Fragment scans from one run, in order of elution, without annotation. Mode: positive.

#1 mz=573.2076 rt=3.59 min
m/z;Int.
132.9882;96
177.0198;83
227.0403;99
257.0819;95
267.1068;124
270.1416;102
283.0731;516
284.0717;134
301.0862;457
301.3630;101
302.0909;122
313.1289;85
319.0959;430
320.0949;111
328.2365;87
329.0817;999
329.2544;106
330.0837;289
330.1345;89
342.2378;92
347.0913;344
406.1027;92
439.0459;85
452.5518;106
453.0547;85
483.1397;85
527.1921;109
539.3210;102

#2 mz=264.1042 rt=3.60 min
m/z;Int.
125.0679;524
127.0207;543
131.0036;592
137.1304;494
143.0424;553
146.9992;446
149.0330;514
152.9555;553
154.9904;669
170.9717;504
171.0941;446
174.9921;475
179.0779;446
185.0607;465
190.0612;543
199.0555;582
202.1165;582
207.0982;436
217.0265;533
217.0705;776
219.0100;465
219.1013;650
220.0952;456
228.0821;650
232.0667;621
244.8532;494
245.1313;999
262.0994;902

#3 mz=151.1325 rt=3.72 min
m/z;Int.
88.0142;64
107.0731;39
116.9298;65
120.0778;103
121.0851;43
122.0923;44
123.0994;49
128.0186;51
128.9661;49
129.0226;61
132.0017;114
133.0089;59
134.0965;383
134.9393;36
135.1028;999
136.1095;164
138.0830;56
149.0768;36
151.1308;180

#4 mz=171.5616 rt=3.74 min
m/z;Int.
123.0265;110
125.0687;161
128.9548;85
128.9864;105
129.0542;124
130.0464;91
132.0026;278
138.0557;317
139.0552;112
140.0497;83
140.9556;113
142.0411;340
145.0321;105
146.0573;130
146.9991;93
147.0620;108
149.0307;85
150.0125;137
150.0943;88
151.0476;318
155.0351;93
158.0339;102
160.0504;999
160.1843;124
161.0620;146
162.0511;140
167.0290;115
169.0585;298

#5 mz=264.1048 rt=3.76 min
m/z;Int.
97.0405;26
109.0787;23
120.0797;52
129.0519;17
133.0503;16
136.0078;39
137.0466;34
138.0580;46
139.0552;16
142.0409;43
153.0658;40
154.0704;17
155.0722;23
159.0108;32
159.0434;31
160.0504;36
169.0014;16
169.0583;30
186.0232;23
190.0567;67
194.0468;19
199.0630;62
199.1200;28
213.0737;30
245.1270;83
246.0506;16
246.1323;36
264.1017;999

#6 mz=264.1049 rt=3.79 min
m/z;Int.
97.0382;35
119.0439;34
120.0493;38
120.0817;61
129.0474;38
131.0742;40
133.0410;36
136.9231;35
141.0406;36
149.0525;39
155.0449;40
160.0502;78
170.0155;35
172.1146;35
177.0293;57
190.0527;69
195.0022;37
199.1355;44
213.0663;36
214.0668;36
217.1326;35
218.0627;35
232.0273;38
243.1063;40
245.1268;94
247.2414;37
255.0979;37
264.1011;999

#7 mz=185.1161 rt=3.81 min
m/z;Int.
97.9711;129
98.0597;107
101.9484;111
109.0732;124
115.0351;125
115.0586;142
117.0342;252
118.9419;114
120.0461;113
126.9691;109
127.0162;125
129.0587;189
131.0765;193
134.0576;134
138.0582;225
141.0382;129
141.9623;127
144.0821;118
151.0460;285
153.9589;111
154.0256;113
154.0701;116
160.0518;999
163.0380;111
169.0570;734
172.1091;120
183.0862;113
185.1129;374

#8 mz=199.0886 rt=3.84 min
m/z;Int.
92.9681;101
97.9690;168
103.0525;142
113.9405;138
128.9479;108
130.0636;317
132.0534;108
133.9953;127
140.9565;149
144.0785;125
146.9605;105
154.0666;194
155.9681;105
156.9663;123
157.0711;118
161.9699;110
162.9338;101
170.0595;118
170.1685;118
176.9827;140
178.9580;108
178.9980;114
183.0896;151
184.0603;129
193.0257;116
197.1002;131
197.1293;136
199.0853;999

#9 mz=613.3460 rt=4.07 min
m/z;Int.
162.9745;68
242.0245;79
260.9865;94
269.1253;54
280.9137;83
311.1179;102
312.9600;65
315.0194;86
315.8289;63
328.9604;116
341.2371;88
341.8661;66
397.8870;63
398.2126;70
405.9464;103
431.2124;90
454.1822;122
461.9556;68
478.0048;80
479.1803;97
516.1025;71
518.0167;71
519.0137;99
547.0577;62
577.1824;62
585.1129;80
607.4668;57
613.3376;999

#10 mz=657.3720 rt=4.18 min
m/z;Int.
188.9169;116
192.9732;128
241.0687;80
280.0371;151
355.9431;88
361.9306;101
370.0362;84
378.9053;95
381.2332;166
391.0293;84
395.2198;101
400.9417;99
414.9820;114
427.1554;128
441.3007;122
448.5293;143
507.9247;97
508.9344;116
526.9922;95
539.9961;82
559.5002;78
599.0496;82
610.0496;116
618.5781;109
622.0236;80
650.9007;84
655.2848;76
657.3682;999

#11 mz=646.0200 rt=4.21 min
m/z;Int.
535.8375;35
644.0093;999
646.0174;140

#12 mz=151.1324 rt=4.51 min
m/z;Int.
107.0751;31
108.0803;37
109.0965;31
116.0534;35
117.0675;34
118.0668;34
119.0418;33
120.0846;134
121.0850;64
122.0583;51
122.0989;42
128.0208;53
130.0600;51
132.0005;74
134.0974;349
135.1045;999
136.1063;136
137.0932;31
137.1375;41
138.0876;38
146.9944;34
151.1294;258

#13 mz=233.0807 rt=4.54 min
m/z;Int.
91.0553;72
99.9488;76
100.9321;66
103.0566;103
118.0623;77
120.0623;83
135.0711;69
140.9106;75
144.9578;57
147.9805;73
149.0161;68
155.0276;58
156.9988;89
157.0775;77
159.0879;60
165.0058;70
176.9008;57
182.9039;76
183.1005;58
193.0009;64
207.0897;68
209.9953;58
210.9509;68
215.1254;169
218.0011;72
220.0451;89
230.9555;75
233.0773;999

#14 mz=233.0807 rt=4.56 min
m/z;Int.
101.9504;103
111.9798;139
128.9502;89
128.9864;101
130.9977;139
138.0900;105
143.9961;111
149.9845;107
155.0623;164
157.0811;89
163.0050;101
172.0795;89
173.1018;97
183.9173;87
184.9687;77
189.1003;127
191.1171;139
192.9981;103
199.1230;79
205.9971;133
208.0358;119
212.0193;121
215.1280;95
217.0002;105
217.9511;145
221.0529;79
231.1037;91
233.0780;999

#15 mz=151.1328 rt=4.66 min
m/z;Int.
93.0698;69
118.0428;72
120.0803;123
122.0175;74
127.0431;72
132.0054;53
132.0786;55
133.0869;78
134.0954;244
135.1043;999
135.1312;39
136.1068;131
137.1090;39
141.0027;55
148.1112;44
149.0524;43
151.1306;299

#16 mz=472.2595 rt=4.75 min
m/z;Int.
173.0756;189
211.1446;135
245.1025;131
247.0224;170
262.9062;170
294.9714;170
313.2453;160
320.0874;160
321.1458;163
325.9785;138
348.1985;138
348.8971;208
352.8710;163
357.8833;195
375.1531;131
383.0657;138
398.2087;154
408.0785;186
417.9754;138
429.6682;173
430.2501;154
444.8448;173
446.1218;147
450.2254;128
461.2758;195
469.3810;128
469.7497;138
472.2628;999

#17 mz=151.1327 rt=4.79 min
m/z;Int.
94.0632;41
96.0442;33
104.0530;35
105.1174;40
106.0643;34
108.0783;30
110.0068;83
114.9988;40
115.0522;44
118.0796;31
119.0722;31
120.0449;50
120.0807;198
121.0821;49
122.0967;43
123.0905;31
128.9819;31
132.0021;88
134.0959;291
135.1045;999
136.1086;150
137.9848;38
148.1113;55
149.1157;36
151.1305;310

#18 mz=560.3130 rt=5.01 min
m/z;Int.
140.1415;170
185.9960;104
204.0963;122
211.1230;117
241.9316;107
265.0954;107
292.8798;102
292.9922;102
297.0395;124
334.0914;96
337.2819;144
352.0863;102
384.9806;105
388.9071;122
389.3114;118
390.8982;100
408.9117;102
430.1473;126
439.4464;104
446.1217;100
467.0384;104
537.2249;113
549.3411;104
551.3066;122
557.8492;135
558.2937;111
558.7427;109
560.3095;999

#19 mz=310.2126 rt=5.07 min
m/z;Int.
108.0452;76
120.0841;106
120.9559;86
122.0967;118
123.0419;107
129.9783;169
130.0658;111
132.9286;86
137.9684;76
144.0487;122
151.0885;111
184.8821;102
192.9456;111
195.0189;93
195.0661;96
200.0958;89
204.8532;100
224.1051;89
249.0189;98
250.1775;999
251.1807;226
253.1309;93
264.1048;98
268.9197;93
270.9142;75
279.9938;78
304.8974;76
308.0993;111

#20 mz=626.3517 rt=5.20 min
m/z;Int.
129.9919;48
191.9682;71
204.9786;62
304.0050;54
318.9419;62
354.9677;50
371.1051;60
372.9822;52
395.9681;49
416.9484;59
436.0571;50
455.9807;49
461.9771;50
476.0359;49
477.9788;66
478.9887;63
502.7844;61
541.0103;70
542.0026;108
559.0130;64
560.0136;55
583.6313;60
603.0018;49
605.5261;50
622.0278;117
623.0289;999
624.0294;316
626.3489;49

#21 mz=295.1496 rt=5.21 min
m/z;Int.
94.0207;165
103.0569;175
113.0365;208
120.0812;999
123.0419;165
130.0623;141
132.9607;162
139.0482;168
143.0853;224
144.0845;162
148.0749;165
174.0903;178
192.1806;208
194.9467;159
203.0598;162
203.0806;150
207.0610;147
207.2128;153
223.0815;190
233.1230;162
235.1328;141
235.9422;205
255.0820;178
265.2445;147
267.1484;309
268.1580;279
291.3594;144
293.1354;297

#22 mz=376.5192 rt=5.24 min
m/z;Int.
130.0646;127
131.0028;105
132.0459;188
134.0585;315
143.0569;101
147.0565;449
148.0577;105
160.0750;121
161.0721;315
175.1082;103
177.1286;144
181.1266;107
196.0877;123
213.1013;99
215.1194;127
217.1332;999
218.1427;293
222.0069;133
239.9362;158
262.0262;142
271.9997;142
291.9441;131
297.0603;109
312.0104;103
313.9857;127
317.1356;133
338.2734;101
349.9873;99

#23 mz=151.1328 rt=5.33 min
m/z;Int.
91.0534;58
93.0756;56
95.0735;74
97.0808;41
105.0665;49
106.0664;42
107.0710;67
115.0565;62
116.0298;52
119.0724;45
120.0406;42
120.0800;145
121.0895;64
122.0990;40
128.0186;52
128.9819;56
129.0430;55
132.0017;93
133.0824;34
134.0956;564
135.1040;999
135.8842;40
135.9468;36
136.1068;100
137.1119;43
148.1098;57
149.1182;36
151.1307;321

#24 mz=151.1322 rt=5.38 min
m/z;Int.
93.0740;33
105.0563;42
107.0741;58
110.9733;37
112.0072;42
120.0471;37
120.0829;54
121.0917;34
132.0000;95
134.0969;236
135.1035;999
136.1016;38
137.0327;42
137.0793;32
137.1053;36
149.1206;30
151.1308;208

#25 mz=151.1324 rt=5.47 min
m/z;Int.
93.0680;57
105.0706;33
106.0029;30
110.0403;46
110.9767;44
111.0132;41
120.0782;104
122.0990;57
132.0799;33
134.0962;475
134.8792;53
135.1041;999
136.1077;127
137.1092;79
139.0036;35
148.1134;37
149.1182;38
151.1303;325

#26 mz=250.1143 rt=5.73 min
m/z;Int.
108.0307;80
134.0490;572
134.9739;69
146.0212;94
149.9979;50
152.0580;64
165.0194;162
167.0212;64
168.9351;48
172.1108;67
182.0491;825
183.0008;71
183.0529;87
184.0435;147
184.1495;32
186.8111;34
191.0758;60
193.9947;60
194.0533;238
197.0949;70
202.9634;76
205.0356;80
232.0789;64
233.1230;55
234.1207;77
248.1685;85
250.1115;999

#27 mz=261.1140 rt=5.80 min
m/z;Int.
108.9906;335
112.9909;467
119.0462;322
123.0265;309
126.9512;342
130.9649;256
131.0014;315
151.0345;237
166.9750;223
168.0826;421
177.1550;296
186.0965;381
186.9880;256
187.0071;177
188.9772;381
201.1022;309
204.0953;335
212.1320;407
217.0824;407
218.9748;335
219.8887;269
220.9879;368
226.0998;565
241.1214;388
242.9915;296
243.1064;315
244.1221;256
259.1455;999

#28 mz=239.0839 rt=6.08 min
m/z;Int.
94.0285;36
108.0451;71
129.0704;40
132.0457;32
136.0406;67
140.0474;35
150.9783;35
155.0743;38
156.0795;81
166.0645;36
167.0754;35
170.0572;34
177.1101;39
182.0635;45
182.0841;34
183.0898;62
184.0741;91
186.9854;41
190.9591;41
194.0919;35
195.0552;44
195.1191;34
210.0531;38
211.0818;172
221.0681;132
222.0776;58
237.1666;34
239.0805;999

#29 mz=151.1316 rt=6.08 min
m/z;Int.
110.9734;48
118.0635;32
120.0807;170
128.0224;30
132.0033;50
134.0961;255
135.0735;31
135.1043;999
151.1301;180

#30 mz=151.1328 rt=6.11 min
m/z;Int.
95.0735;49
107.0567;40
107.9605;32
108.0784;30
110.9734;45
119.0723;37
120.0768;38
131.9984;36
133.0848;30
134.0971;257
135.1041;999
136.1062;190
151.1307;209

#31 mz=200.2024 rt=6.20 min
m/z;Int.
101.9464;177
108.9781;82
109.0999;97
112.9253;131
115.9570;97
117.9370;114
119.9621;86
122.9439;112
135.9422;110
137.9942;110
145.1017;125
154.0751;99
154.1591;105
158.9571;127
159.0378;123
159.9426;103
169.1370;101
169.9559;114
171.0968;99
175.0370;149
176.9618;82
177.7861;112
177.9135;99
180.9498;101
182.1894;97
197.1342;108
198.1377;129
200.2012;999

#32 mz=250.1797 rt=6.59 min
m/z;Int.
107.0505;90
115.9549;86
128.9798;106
130.0345;139
131.9142;92
136.0630;151
149.0187;118
149.1159;102
162.0487;86
166.0250;106
166.9443;90
169.9145;92
170.0157;100
174.9398;137
184.0121;141
185.0908;114
189.0458;96
198.9211;108
206.0345;98
207.9787;96
217.1412;130
219.9952;102
232.0489;122
234.1089;86
238.0320;80
247.0915;90
248.0897;267
250.1790;999

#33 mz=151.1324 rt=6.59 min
m/z;Int.
120.0796;34
121.0873;44
132.0056;31
134.0956;237
135.1043;999
135.1495;50
136.1076;140
151.1302;265

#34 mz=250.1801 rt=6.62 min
m/z;Int.
70.0850;127
123.0112;97
130.0602;61
136.9722;56
143.9963;68
144.0560;58
157.9830;103
163.9620;95
166.0711;66
169.9456;76
171.1464;105
185.9284;80
191.9354;71
194.9163;80
196.9695;80
205.0957;68
208.9384;68
215.2158;121
216.9330;98
217.0650;97
221.0384;68
221.1124;90
223.0966;93
239.1663;64
247.0779;105
247.3137;60
248.0876;82
250.1773;999

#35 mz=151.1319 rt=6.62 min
m/z;Int.
90.9795;39
91.0592;39
92.0571;90
92.8972;36
103.0562;31
105.0604;39
106.0624;34
107.0711;55
108.0763;33
117.0892;41
120.0813;121
123.1061;58
128.0210;37
128.9854;31
132.0030;33
134.0953;309
135.1042;999
136.1098;187
149.1198;43
151.1304;169

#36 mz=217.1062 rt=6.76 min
m/z;Int.
91.0516;88
111.9925;97
128.9842;68
130.0624;99
130.9991;235
143.0402;123
152.9680;103
153.0492;88
154.9336;112
157.0962;77
158.9274;110
172.0535;106
174.9923;75
176.9751;81
178.0064;88
178.0808;117
185.1286;125
188.1247;73
191.0733;73
194.9996;70
217.1041;999

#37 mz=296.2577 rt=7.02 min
m/z;Int.
143.0687;56
152.0610;51
156.9465;56
162.8552;43
166.1608;45
181.0864;47
200.9639;42
222.9954;53
234.0722;58
234.9346;49
236.9859;51
241.0102;54
247.2353;47
257.1141;47
257.2481;54
260.0391;38
275.0739;47
276.1742;43
277.2137;100
278.1820;46
278.2119;45
279.1954;41
280.9139;43
281.0807;49
287.0883;45
289.1658;39
293.0435;40
296.2555;999

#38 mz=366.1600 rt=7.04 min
m/z;Int.
131.0629;101
134.0600;115
159.0278;130
169.9792;169
179.9580;158
189.0456;101
232.1002;142
233.1110;128
234.8858;115
235.1194;194
243.1002;126
246.0990;137
247.1037;108
248.1149;164
257.0917;119
257.1460;133
267.0921;106
270.1614;119
275.1102;142
284.9308;103
303.0690;117
308.8650;110
319.6604;115
319.9344;124
332.1121;135
342.2528;106
360.2593;103
366.1592;999

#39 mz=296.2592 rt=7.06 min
m/z;Int.
96.0892;72
123.1171;66
125.0958;69
130.9695;82
140.1110;62
140.9036;80
158.9249;74
166.0326;153
184.8822;53
189.0922;54
198.0658;66
202.9527;53
208.0532;86
225.0746;58
232.0123;79
232.8862;61
237.0595;75
247.2541;91
250.0219;58
251.2444;68
254.0058;70
257.2470;146
260.0487;63
262.0874;53
265.2576;79
277.2184;94
281.0407;63
296.2551;999

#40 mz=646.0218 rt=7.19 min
m/z;Int.
107.9625;45
150.9782;45
261.8748;74
275.9724;63
288.9831;65
291.1863;50
293.1491;48
307.1013;65
324.8227;44
335.0320;305
337.0285;55
343.2255;57
371.1897;49
385.4651;61
437.1510;46
465.9511;57
467.9983;45
494.9923;55
508.4320;57
528.0804;61
552.9858;47
595.3052;48
622.0284;44
642.8985;62
644.0076;999
644.0950;56
644.1758;48
644.2162;52

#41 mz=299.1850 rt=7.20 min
m/z;Int.
117.0892;95
121.0983;78
163.9212;94
183.1195;73
186.9909;78
188.0701;64
193.1531;86
195.1414;97
196.1435;87
198.9531;70
211.0610;100
211.1332;73
223.2184;87
235.9730;95
236.9370;116
239.1201;94
242.1610;78
247.2440;94
250.9354;95
257.2491;132
257.9797;129
258.2451;75
272.1508;119
275.1268;97
280.2006;92
280.2306;70
282.1328;95
299.1810;999

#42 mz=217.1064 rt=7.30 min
m/z;Int.
93.8993;153
98.9771;192
124.0552;119
141.9545;106
147.0549;104
155.0773;119
163.1501;117
167.9718;77
171.0240;51
171.9518;139
172.0379;95
172.0719;133
173.9671;97
194.9886;150
195.0163;234
217.1028;999

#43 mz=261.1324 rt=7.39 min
m/z;Int.
112.9867;115
113.9683;148
132.0444;117
136.0769;134
146.0261;123
148.1114;125
166.9750;104
168.9637;146
169.0232;102
176.9327;102
188.0892;140
190.1006;92
195.0024;90
197.9706;108
206.0829;115
212.9561;90
218.0835;129
220.9347;90
222.1878;111
237.9735;154
241.0040;92
246.0945;127
252.9982;134
258.9427;123
259.1157;102
259.1669;94
259.2246;90
261.1312;999

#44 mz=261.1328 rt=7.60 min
m/z;Int.
136.9303;88
137.1003;95
139.0328;53
142.9355;66
162.9569;75
174.9946;123
178.9956;47
194.0476;66
198.0434;90
199.1147;82
203.1395;57
207.9844;106
219.1664;75
223.0490;59
231.0979;75
236.9462;53
238.9417;70
245.0809;65
245.1121;75
246.9851;50
259.1671;75
261.1308;999

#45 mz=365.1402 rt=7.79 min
m/z;Int.
139.0788;94
156.9541;78
170.9693;82
192.9955;79
204.0765;78
209.0160;79
218.0936;89
219.0899;431
220.0775;104
220.0962;130
233.9170;78
245.0684;101
247.0859;999
248.0861;262
248.9155;97
255.1172;79
279.1190;85
293.7288;85
301.9787;86
303.0725;78
305.0054;97
323.0855;79
328.1022;95
334.1354;112
336.1446;186
339.2258;79
363.0980;94
365.1357;306

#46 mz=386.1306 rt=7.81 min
m/z;Int.
105.0727;94
143.0807;134
161.9854;104
184.0768;98
184.9446;100
214.1806;140
229.9255;130
236.9248;112
239.8716;114
241.0814;94
247.8241;90
249.8144;130
258.8692;110
259.1703;138
263.1293;136
266.9687;88
267.0955;130
268.2221;134
283.1601;86
304.9951;92
318.0579;106
328.0158;102
343.1040;84
344.2367;94
350.3078;112
350.9599;110
354.1923;100
386.1251;999

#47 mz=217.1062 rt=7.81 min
m/z;Int.
109.0613;80
109.1029;106
111.0447;72
111.1160;132
116.9321;96
131.0015;64
133.9748;108
138.1112;60
155.0402;126
157.0489;110
159.0028;114
170.9590;128
171.1047;88
173.0968;88
174.9897;132
177.0082;120
186.1153;189
187.0807;94
189.1060;88
191.1063;118
193.0122;155
215.1224;106
217.1067;999

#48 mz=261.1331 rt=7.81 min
m/z;Int.
95.0910;108
110.9692;145
133.9310;94
146.1007;87
150.0652;106
170.0345;132
174.9871;74
177.9667;132
179.9661;111
182.0653;125
198.2199;149
201.1334;64
202.0312;147
202.0630;98
206.0545;113
207.0928;147
219.1017;94
219.1400;113
220.0512;121
220.9585;62
222.1809;227
233.1051;145
237.9460;77
241.0567;145
243.0290;87
259.2375;117
261.1298;999

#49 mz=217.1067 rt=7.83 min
m/z;Int.
90.9016;118
98.9843;67
100.9882;109
128.9865;109
130.9992;57
131.0858;50
133.9287;92
135.9237;120
160.9940;115
171.1151;118
172.9894;160
174.9845;86
185.0258;101
196.9303;130
197.0812;134
198.0854;67
198.8761;134
200.0960;71
217.1048;999

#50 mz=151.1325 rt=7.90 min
m/z;Int.
104.0532;31
106.0645;49
118.0654;40
120.0807;111
122.0980;31
131.9760;30
132.0038;30
134.0961;426
135.1043;999
136.1062;152
148.1098;78
151.1315;278

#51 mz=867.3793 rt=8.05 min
m/z;Int.
437.1880;77
453.1676;999
454.1715;311
455.1679;116
456.1751;55

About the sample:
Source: Fusobacterium nucleatum
MS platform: maXis
Material: biofilm extract
Data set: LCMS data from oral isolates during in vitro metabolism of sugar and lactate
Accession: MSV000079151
